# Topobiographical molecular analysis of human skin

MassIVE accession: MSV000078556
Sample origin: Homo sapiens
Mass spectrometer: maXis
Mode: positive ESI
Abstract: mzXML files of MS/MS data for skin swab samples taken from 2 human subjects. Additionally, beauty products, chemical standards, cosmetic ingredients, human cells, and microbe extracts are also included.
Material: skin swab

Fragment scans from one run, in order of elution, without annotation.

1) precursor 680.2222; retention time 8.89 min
327.0719:3 337.1029:64 338.1065:13 339.1047:4 359.2236:4
365.1331:100 366.1371:27 367.1391:10 383.1382:7 439.1953:5
495.2670:3 641.4534:3 663.4506:8 664.4603:6

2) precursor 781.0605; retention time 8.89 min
115.1071:52 117.0865:100 149.0956:36 173.1504:61 175.1327:57
255.2336:45 279.2312:38 365.1368:91 366.1318:55 445.3026:36
472.9386:41 605.5522:39 778.5466:58 779.5395:83

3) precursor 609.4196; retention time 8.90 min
117.0887:19 173.1525:41 231.1918:21 295.2199:20 423.3599:20
577.4802:16 597.9538:20 598.4552:20 600.4325:36 600.9284:36
606.4684:96 606.9677:100 607.4140:17 607.4670:52

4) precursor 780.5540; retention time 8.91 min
115.0730:33 117.0874:47 123.0774:21 173.1560:49 233.1727:41
263.1587:22 298.7449:22 365.1324:100 408.3360:22 614.4373:21
762.6161:25 777.5458:25 778.5623:22 778.6226:22

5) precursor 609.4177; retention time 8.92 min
115.1098:19 173.1517:18 231.1919:10 269.7161:10 295.2251:9
577.4792:8 597.9523:23 598.4562:27 598.9561:14 600.4307:23
600.9321:10 606.4655:64 606.9677:100 607.4694:41

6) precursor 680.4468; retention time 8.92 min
307.1087:3 327.0722:4 337.1033:58 338.1046:14 339.1062:6
365.1338:100 366.1372:32 367.1386:5 383.1388:7 439.2004:8
495.2596:5 663.4528:12 664.4506:9 665.4477:5

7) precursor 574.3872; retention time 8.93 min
125.0950:34 133.1021:50 155.1035:41 183.0981:41 230.9300:38
261.1109:38 296.2350:40 317.1725:86 318.1732:67 337.1023:100
537.4123:40 569.3364:47 571.4295:36 572.4338:59

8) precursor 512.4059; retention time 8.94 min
93.0682:7 125.0927:6 129.0539:7 133.0993:13 147.1147:7
165.1284:5 175.1096:13 177.0897:6 193.1195:62 194.1261:8
195.1356:14 211.1315:100 212.1331:25 213.1320:5

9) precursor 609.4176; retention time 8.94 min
115.1077:23 117.0876:19 173.1500:18 239.2271:12 298.7411:12
299.2401:13 597.9467:32 598.4569:35 598.9567:21 600.4305:13
600.9312:19 606.4648:91 606.9673:100 607.4714:43

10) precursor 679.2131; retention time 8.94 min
327.0757:6 337.1031:49 338.1071:10 365.1343:100 366.1366:27
367.1393:4 383.1388:12 385.1483:3 439.2010:16 440.2048:7
495.2602:4 607.3754:3 663.4496:11 664.4518:9

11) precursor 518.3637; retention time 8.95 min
105.0351:18 163.0713:19 169.1207:16 177.0880:60 178.0936:24
233.1117:100 233.9824:18 235.1304:17 301.8181:16 365.1376:16
372.7189:17 477.3120:34 478.3046:24 501.2199:17

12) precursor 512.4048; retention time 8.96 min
99.0423:6 101.0587:4 105.0737:5 113.0577:6 115.0517:3
125.0571:5 133.0987:11 147.0706:3 175.1086:17 193.1197:24
194.1247:6 211.1310:100 212.1346:7 213.1351:4

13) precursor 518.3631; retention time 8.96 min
105.0307:51 171.1355:15 177.0910:100 178.0897:25 194.1176:13
233.1166:39 234.0676:15 234.1086:16 321.1675:18 373.2014:13
377.1950:43 477.3087:23 480.3568:14 515.3545:31

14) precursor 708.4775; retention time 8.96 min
179.1522:3 327.0761:6 364.9286:3 365.1335:100 365.1907:3
366.1355:26 367.1416:8 383.1389:6 439.1985:6 440.2014:4
496.2696:4 607.3778:3 663.4553:10 664.4601:3

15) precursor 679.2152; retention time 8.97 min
327.0760:4 337.1030:45 338.1022:21 341.2602:4 365.1340:100
366.1369:30 367.1436:5 383.1391:13 439.2007:8 440.2109:5
495.2656:7 607.3900:4 663.4515:14 664.4530:9

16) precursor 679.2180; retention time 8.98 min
327.0768:8 337.1015:47 338.1072:12 339.1070:3 365.1327:100
366.1358:26 367.1379:6 383.1391:7 439.2026:9 440.1995:5
495.2614:5 663.4520:20 664.4551:10 665.4581:4

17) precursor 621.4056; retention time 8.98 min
121.1025:71 123.1171:66 141.1165:69 143.0669:69 253.2049:77
269.2571:69 296.1952:77 337.0997:100 343.2180:66 365.1388:66
366.1565:66 561.4493:69 618.4299:97 619.4767:94

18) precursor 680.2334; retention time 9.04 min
337.1036:56 338.1042:8 339.1070:3 365.1336:100 366.1362:22
367.1395:6 495.2617:4 496.2663:2 551.3284:3 552.3328:3
607.3845:3 663.4508:4

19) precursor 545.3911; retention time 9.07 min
119.0828:73 151.0733:42 163.1119:36 179.1441:42 222.1560:100
261.1444:50 262.1534:61 265.1071:41 265.9572:33 285.2515:34
302.2084:47 319.2320:39 337.0980:53 543.3833:44

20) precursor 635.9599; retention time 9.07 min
117.0855:39 173.1514:34 211.0963:43 337.1015:60 365.1447:29
626.8990:27 626.9746:100 627.4697:38 627.9810:50 629.4378:26
629.9489:37 633.4173:36 633.9326:26 633.9840:29

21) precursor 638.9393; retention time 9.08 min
115.1101:14 116.1124:13 173.1518:21 231.1925:14 337.0970:16
369.2587:14 397.3453:13 626.9666:25 627.4769:13 629.4601:23
635.4852:100 635.9903:59 636.4938:62 636.9995:13

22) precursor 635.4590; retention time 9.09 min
115.1100:37 117.0877:22 141.1118:21 173.1507:54 231.1928:27
233.1643:23 272.1942:24 289.2277:22 368.2747:21 485.3328:22
626.9777:100 627.4764:95 627.9732:24 633.4216:22

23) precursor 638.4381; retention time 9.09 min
115.1093:6 173.1536:16 231.1926:5 233.1726:6 417.8075:5
543.3907:6 626.9743:13 627.4802:18 627.9817:6 629.4555:8
630.4503:6 635.4855:100 635.9895:48 636.4899:35

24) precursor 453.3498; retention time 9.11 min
105.0331:36 123.1143:32 137.1301:44 141.1144:34 149.0592:37
175.0146:66 179.1773:30 215.1784:43 269.2229:33 273.1847:39
315.1708:29 393.3510:100 394.3537:55 407.3321:44

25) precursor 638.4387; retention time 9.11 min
115.1115:10 117.0899:7 173.1534:17 231.1935:10 289.2346:10
626.9696:26 627.4772:25 627.9808:14 629.4565:18 629.9506:9
630.4601:7 635.4871:100 635.9901:100 636.4870:51

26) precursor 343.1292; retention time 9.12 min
105.0324:39 163.0739:100 164.0778:19 165.0781:5 174.0688:5
211.1715:5 215.9451:5 283.1736:7 291.1989:5 309.1991:5
327.0740:3 328.0793:4 341.2618:4

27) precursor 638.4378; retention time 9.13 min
115.1096:8 173.1509:24 211.0922:8 231.1938:10 337.1045:7
365.1364:7 626.9761:14 627.4700:11 627.9774:10 629.4520:8
629.9475:9 635.4878:100 635.9884:70 636.4889:34

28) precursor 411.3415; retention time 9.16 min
105.0319:82 128.0789:41 163.1526:47 177.0898:100 195.0955:80
201.1089:55 203.1452:45 205.1564:47 243.9427:49 251.0411:73
254.2817:45 293.1836:43 393.2753:43 409.3404:63

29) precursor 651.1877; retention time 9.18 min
151.0929:5 175.1249:4 192.9421:4 313.1890:4 337.1020:100
338.1050:31 339.1055:5 359.2199:4 361.2372:5 371.2377:3
617.4768:4 631.5236:4 632.5220:4 649.3887:6

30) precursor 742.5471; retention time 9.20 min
250.2486:16 262.2511:100 263.2563:13 280.2601:13 300.2830:13
544.5045:19 546.5290:12 547.5139:13 562.5176:57 563.5236:22
580.5289:12 724.5691:76 725.5719:40 726.5779:23

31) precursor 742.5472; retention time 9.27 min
96.0856:12 250.2464:20 262.2501:98 263.2499:34 264.2551:12
487.3018:13 544.5033:15 545.5190:14 562.5165:91 563.5175:31
724.5690:100 725.5784:60 726.5803:20 740.5558:14

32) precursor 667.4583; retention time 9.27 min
115.1101:10 151.1468:8 231.1954:16 290.2418:8 338.1066:8
360.2334:8 365.1357:8 385.7949:10 411.3633:10 656.4913:15
656.9950:8 664.5088:100 665.0061:75 665.5100:33

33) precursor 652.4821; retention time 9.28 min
117.0875:4 261.2081:4 267.1621:4 291.2161:4 307.1575:4
337.1023:100 338.1048:34 339.1063:6 343.2698:5 361.2312:6
377.2108:4 379.2476:7 411.3604:17 649.4139:5

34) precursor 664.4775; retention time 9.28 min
117.0915:35 173.1524:72 175.1304:33 231.1932:46 337.0954:27
365.1322:50 371.2433:22 502.8774:23 655.9919:60 656.4973:86
657.0027:49 657.0417:23 658.4656:26 661.4545:100

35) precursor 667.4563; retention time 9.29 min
115.1097:7 117.0897:12 173.1508:17 231.1926:9 301.2188:9
365.1322:13 649.9973:8 655.9951:8 656.4982:13 656.9990:8
658.9749:15 664.5094:100 665.0120:80 665.5119:51

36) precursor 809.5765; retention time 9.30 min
116.1120:54 117.0898:56 173.1497:46 185.1288:48 201.1130:52
232.2008:46 233.1704:100 283.2631:58 337.0933:73 365.1303:56
499.3322:92 794.5807:54 805.6362:56 806.6730:48

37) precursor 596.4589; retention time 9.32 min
111.0776:11 139.0717:14 169.0820:11 183.0994:39 195.1003:24
213.1111:18 277.1783:47 293.2026:12 295.1883:100 296.1884:28
297.1960:13 297.2385:12 365.1379:13 593.4332:18

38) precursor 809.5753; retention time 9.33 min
115.1104:100 187.0668:57 203.1368:55 209.1167:62 231.1976:98
233.1700:74 299.1577:55 301.2348:71 337.1024:67 365.1242:71
430.2821:57 499.3357:71 655.3864:57 778.6276:57

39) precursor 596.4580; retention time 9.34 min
125.0602:13 125.0944:14 167.1060:14 183.0989:16 195.0997:32
259.1678:11 277.1793:39 293.1750:12 295.1890:100 296.1918:35
297.1930:11 411.3625:31 412.3626:11 594.4432:12

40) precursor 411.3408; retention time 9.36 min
105.0311:63 109.0626:31 109.0938:37 121.0960:36 130.0734:30
141.1142:30 161.1349:33 177.0901:100 196.1200:31 201.1101:36
240.2399:39 251.0373:47 253.0532:33 273.1728:30

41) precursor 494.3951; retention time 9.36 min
99.0431:10 105.0679:12 119.0833:9 131.0916:8 133.0987:21
141.1118:8 157.1001:8 163.0716:11 175.1102:12 176.1130:9
193.1190:100 194.1228:15 297.2737:23 494.3990:9

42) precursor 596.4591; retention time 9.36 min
125.0942:4 133.0981:6 157.1031:3 167.1061:4 195.0978:17
213.1121:5 259.1674:6 277.1752:9 278.1794:6 295.1889:35
296.1927:6 411.3593:100 412.3628:17 593.4255:4

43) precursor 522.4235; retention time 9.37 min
105.0311:51 107.0847:56 135.0785:51 149.0398:67 159.0646:59
163.0742:100 168.0881:51 283.2539:51 289.1500:67 324.2990:85
331.7029:59 374.8357:54 490.7925:59 520.4106:80

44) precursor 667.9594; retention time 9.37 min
115.1088:9 117.0896:11 173.1512:16 231.1965:6 365.1413:7
367.2683:5 655.9981:5 656.5007:15 657.0057:5 658.4713:7
664.5076:57 665.0078:100 665.5128:42 666.0072:9

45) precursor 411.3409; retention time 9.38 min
95.0844:63 123.0421:58 133.0879:63 141.1094:44 142.0770:58
151.0905:47 158.9592:44 177.0877:100 182.1075:60 197.1292:53
202.1151:51 248.1246:49 250.0292:47 363.3049:49

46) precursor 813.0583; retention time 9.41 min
115.1071:20 173.1499:15 177.0896:11 231.1936:16 283.2683:16
301.2348:14 365.1325:14 366.1375:11 675.4487:16 809.6138:100
810.1135:84 810.6128:69 811.1181:28 811.4960:16

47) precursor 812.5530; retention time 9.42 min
161.0946:13 173.1532:37 231.1920:13 233.1704:15 283.2593:13
327.2462:12 365.1304:21 405.3208:11 801.1070:11 808.5922:14
808.6679:15 809.6128:100 810.1118:86 810.6134:85

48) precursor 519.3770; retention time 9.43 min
105.0317:16 107.9650:10 124.0454:10 163.0707:11 177.0889:100
177.1356:12 179.0911:11 219.1342:17 363.1599:12 365.1350:22
378.1964:17 385.7574:11 514.0671:11 517.3906:16

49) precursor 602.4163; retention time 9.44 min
107.9629:21 145.1218:19 152.0770:17 227.1600:17 233.1864:16
235.1030:30 316.1564:19 317.1706:100 319.1862:16 329.7542:18
365.1332:64 366.1376:23 505.3950:23 599.4259:19

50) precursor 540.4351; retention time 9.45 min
99.0421:7 121.0632:7 127.0774:5 165.1241:6 175.1086:6
176.1121:6 193.1192:15 195.1337:8 211.1304:100 212.1360:16
299.3021:5 505.4193:6 538.4313:6 540.4276:6

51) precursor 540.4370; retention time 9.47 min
99.0410:13 109.9781:8 119.0807:11 133.0998:12 141.1094:7
175.1106:13 181.1242:7 193.1195:29 194.1256:7 195.1376:14
211.1312:100 212.1360:27 239.1671:10 538.4268:16

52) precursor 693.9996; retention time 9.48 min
115.1096:44 233.1775:44 295.2571:42 353.0781:44 365.1286:64
381.1058:100 381.2604:49 395.2374:49 407.3004:44 677.5171:44
685.0144:95 688.5012:44 690.5342:45 692.3902:65

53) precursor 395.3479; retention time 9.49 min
128.0654:30 133.0837:33 145.0988:48 159.1138:45 173.1306:33
177.0894:61 177.1117:29 195.1204:100 201.1623:32 227.2048:29
337.1036:56 377.3180:59 393.3000:33 393.3542:51

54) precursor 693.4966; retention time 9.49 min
115.1072:53 117.0866:44 173.1498:100 231.1917:45 268.8462:33
279.1564:32 356.7824:35 381.1062:42 443.8356:35 685.5044:40
689.5416:35 690.5053:40 691.4366:47 691.5391:37

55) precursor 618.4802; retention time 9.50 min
95.0787:8 97.0977:8 151.1443:12 159.1088:12 231.0599:8
359.2125:11 359.2389:10 366.1324:10 395.3653:100 396.3679:29
413.3755:13 487.4419:8 582.4808:10 615.4742:12

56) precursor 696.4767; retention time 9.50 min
115.1113:9 173.1528:10 175.1277:6 299.2401:7 381.1046:6
485.3460:7 685.0159:8 685.5223:12 686.0215:9 687.9991:7
693.4222:6 693.5308:84 694.0305:100 694.5317:32

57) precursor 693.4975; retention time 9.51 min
115.1088:56 158.1381:31 173.1499:100 231.1942:57 337.1072:43
365.1326:51 381.1086:48 685.0144:53 685.5196:52 686.0272:44
686.5267:36 688.5062:31 690.5437:51 691.5082:57

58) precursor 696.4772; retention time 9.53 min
115.1100:6 117.0913:6 173.1525:17 231.1950:9 233.1718:5
298.7338:6 301.2156:5 381.1013:5 685.0103:7 685.5134:12
686.0090:6 693.5298:95 694.0311:100 694.5325:52

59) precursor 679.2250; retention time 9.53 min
173.1476:2 337.1017:55 338.1058:11 361.2425:2 365.1336:100
366.1375:25 367.1337:4 379.2524:3 439.2058:2 675.5131:2
676.5299:3

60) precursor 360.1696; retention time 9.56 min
105.0320:24 106.0341:4 163.0736:100 164.0773:16 226.9463:2

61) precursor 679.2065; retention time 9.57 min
337.1031:48 338.1055:9 365.1339:100 366.1387:20 367.1404:2

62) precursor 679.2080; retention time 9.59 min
337.1028:49 338.1050:16 365.1343:100 366.1373:24 677.5102:2

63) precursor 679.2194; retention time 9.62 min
337.1034:48 338.1069:13 365.1330:100 366.1353:25

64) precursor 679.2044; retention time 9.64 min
214.1548:3 308.2677:2 337.1027:60 338.1075:11 339.1082:2
365.1346:100 366.1355:22 367.1378:4

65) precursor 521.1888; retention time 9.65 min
124.0431:50 128.9488:50 203.1395:66 219.1441:50 233.1194:50
240.2398:50 264.2370:58 337.0898:61 354.0835:61 365.1343:100
393.3816:53 477.3069:87 487.2704:53 519.4609:53

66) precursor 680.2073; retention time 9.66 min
337.1023:46 338.1060:7 339.1112:3 365.1343:100 366.1369:22
367.1361:7 439.1949:3 677.5119:3

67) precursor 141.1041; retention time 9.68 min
98.0666:16 112.0846:100 113.0898:34

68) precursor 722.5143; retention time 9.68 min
115.0732:46 173.1473:56 283.2588:52 307.2634:72 321.2462:54
337.1093:56 348.1494:50 365.1285:100 381.1132:70 702.7117:50
719.5223:81 719.8820:70 720.5169:48 720.6149:85

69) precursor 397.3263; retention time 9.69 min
105.0291:57 105.0637:68 140.9867:54 175.9495:59 177.0893:70
177.1568:62 253.1672:57 261.2499:65 273.1791:65 284.8256:68
313.1588:59 377.3284:81 395.1783:68 395.2495:100

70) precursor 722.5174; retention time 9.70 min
115.1128:78 173.1504:78 283.2574:61 337.0974:76 345.1362:59
365.1316:88 381.1050:100 686.0623:53 716.5172:55 718.6145:69
719.0361:67 719.5429:59 719.6208:65 720.5151:94

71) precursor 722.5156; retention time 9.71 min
115.1105:66 173.1510:92 289.2445:66 337.1024:54 365.1344:65
379.1522:78 381.1089:74 517.3557:52 599.2740:57 714.5355:68
715.0497:58 719.5276:46 720.5551:100 720.6290:46

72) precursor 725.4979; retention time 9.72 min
117.0891:19 173.1486:10 381.1109:15 382.1174:13 714.0240:10
714.5291:10 721.3195:20 722.3262:19 722.5525:100 723.0527:68
723.3234:15 723.4728:10 723.5574:41 723.6113:12

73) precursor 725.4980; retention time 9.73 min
115.1069:11 173.1519:14 337.1021:10 381.1070:24 714.0331:8
714.5367:7 717.5064:8 721.3095:6 721.5185:8 722.3229:24
722.5510:98 723.0526:100 723.3199:7 723.5567:68

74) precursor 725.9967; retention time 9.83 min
115.1088:11 173.1504:18 337.1032:17 369.2598:11 381.1083:27
714.5349:13 715.0462:13 716.5020:12 717.0163:12 722.3115:12
722.5516:99 723.0540:95 723.5554:100 724.0585:34

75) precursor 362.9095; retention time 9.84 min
105.0318:26 106.0350:5 158.9678:6 163.0728:100 164.0781:42
165.0832:7 226.9484:18 227.9546:10 243.0926:5 297.2109:5
343.1518:17 344.1536:14 360.2004:5 361.1330:6

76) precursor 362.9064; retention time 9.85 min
105.0324:23 106.0316:5 107.0496:6 115.9876:4 124.9571:5
163.0731:100 163.2084:5 164.0751:25 165.0818:6 226.9248:6
226.9518:29 234.0858:5 321.1025:4 343.1526:8

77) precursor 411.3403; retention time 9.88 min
105.0310:42 109.0987:40 135.0866:45 149.1369:38 161.0945:43
163.1113:35 171.1096:35 177.0882:100 197.2073:35 261.1007:42
272.2340:37 275.2709:38 285.1039:37 301.9183:38

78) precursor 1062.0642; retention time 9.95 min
85.0742:7 105.0350:8 109.0604:7 112.0857:15 131.0479:8
141.1112:100 142.1131:11 149.0955:7 169.0999:12 201.1297:7
237.0211:7 310.0734:8 680.5939:7 989.6633:9

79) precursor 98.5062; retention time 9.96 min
89.0081:95 90.0045:100

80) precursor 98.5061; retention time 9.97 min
90.0064:100

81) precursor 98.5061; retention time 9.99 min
89.0100:53 90.0071:100 96.9586:47
